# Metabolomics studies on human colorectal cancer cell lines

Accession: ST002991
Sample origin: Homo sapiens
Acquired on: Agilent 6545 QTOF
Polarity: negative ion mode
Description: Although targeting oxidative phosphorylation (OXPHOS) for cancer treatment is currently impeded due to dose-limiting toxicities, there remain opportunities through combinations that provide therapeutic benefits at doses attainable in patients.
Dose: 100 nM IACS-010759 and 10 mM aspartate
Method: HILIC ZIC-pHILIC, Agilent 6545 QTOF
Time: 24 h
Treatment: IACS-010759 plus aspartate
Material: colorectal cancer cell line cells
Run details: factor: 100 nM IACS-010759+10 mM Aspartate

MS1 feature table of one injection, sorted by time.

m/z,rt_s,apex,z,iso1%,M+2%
746.546,389,2.0e3,-,-,-
61.004,389,2.3e3,-,-,-
726.541,389,2.2e3,-,-,-
444.996,390,3.7e3,-,-,-
873.668,390,3.0e3,-,-,-
354.075,391,1.9e3,-,-,-
874.666,393,2.0e3,-,-,-
295.002,393,2.0e3,-,-,-
233.039,393,1.9e3,-,-,-
873.700,394,2.0e3,-,-,-
471.966,395,4.8e3,-,-,-
804.573,395,2.5e3,-,-,-
795.556,395,2.2e3,-,-,-
391.094,395,2.1e3,-,-,-
109.001,395,2.0e3,-,-,-
760.513,395,2.0e3,-,-,-
779.561,395,1.8e3,-,-,-
115.921,396,2.9e3,-,-,-
250.976,396,2.8e3,-,-,-
435.106,397,8.6e3,-,-,-
764.556,397,2.6e3,-,-,-
749.531,397,2.0e3,-,-,-
498.978,398,3.0e3,-,-,-
544.993,398,2.8e3,-,-,-
297.171,400,2.9e3,-,-,-
141.924,402,3.3e3,-,-,-
339.221,402,3.2e3,-,-,-
494.995,402,3.4e3,-,-,-
835.533,402,2.3e3,-,-,-
242.961,402,2.0e3,-,-,-
603.987,403,2.8e3,-,-,-
352.098,404,7.9e3,-,-,-
255.251,404,5.6e3,-,-,-
416.111,404,3.8e3,-,-,-
764.544,404,2.2e3,-,-,-
357.931,404,1.9e3,-,-,-
283.283,404,6.8e3,-,-,-
281.003,404,3.4e3,-,-,-
76.981,404,1.9e3,-,-,-
90.010,405,7.5e3,-,-,-
284.267,405,3.0e3,-,-,-
722.511,405,2.2e3,-,-,-
256.090,405,2.0e3,-,-,-
344.978,406,7.3e3,-,-,-
293.197,406,3.5e3,-,-,-
604.849,406,3.2e3,-,-,-
606.849,406,2.8e3,-,-,-
436.109,406,1.9e3,-,-,-
265.148,407,2.9e3,-,-,-
252.034,407,1.9e3,-,-,-
434.122,408,2.3e3,-,-,-
247.455,408,4.6e3,-,-,-
339.924,408,4.3e3,-,-,-
138.020,408,2.2e3,-,-,-
329.114,408,1.9e3,-,-,-
120.053,409,4.8e3,-,-,-
599.156,409,2.9e3,-,-,-
998.016,409,2.3e3,-,-,-
297.153,410,5.6e3,-,-,-
108.020,410,2.5e3,-,-,-
245.918,410,2.4e3,-,-,-
135.985,410,5.4e3,-,-,-
293.176,412,6.9e3,-,-,-
132.937,412,2.0e3,-,-,-
94.005,413,3.3e3,-,-,-
944.939,413,2.8e3,-,-,-
364.893,413,2.7e3,-,-,-
154.087,413,2.5e3,-,-,-
716.554,413,2.4e3,-,-,-
326.030,413,1.8e3,-,-,-
180.989,414,6.3e3,-,-,-
240.162,414,2.2e3,-,-,-
434.099,414,5.5e3,-,-,-
247.461,414,4.4e3,-,-,-
244.985,415,7.0e3,-,-,-
603.960,415,5.7e3,-,-,-
195.007,415,3.0e3,-,-,-
265.150,415,3.0e3,-,-,-
199.007,415,2.5e3,-,-,-
594.990,416,2.9e3,-,-,-
994.935,416,2.1e3,-,-,-
245.004,417,3.5e3,-,-,-
280.983,418,7.2e3,-,-,-
130.993,418,7.0e3,-,-,-
372.098,418,2.0e3,-,-,-
357.931,418,1.9e3,-,-,-
265.166,418,1.9e3,-,-,-
312.171,419,3.9e3,-,-,-
281.003,419,3.7e3,-,-,-
434.124,419,2.7e3,-,-,-
352.098,420,7.6e3,-,-,-
231.005,420,5.3e3,-,-,-
181.006,420,4.7e3,-,-,-
418.098,420,3.8e3,-,-,-
195.005,420,3.4e3,-,-,-
331.001,420,2.8e3,-,-,-
295.003,420,2.5e3,-,-,-
436.109,420,1.9e3,-,-,-
430.973,421,2.8e3,-,-,-
379.932,422,2.1e3,-,-,-
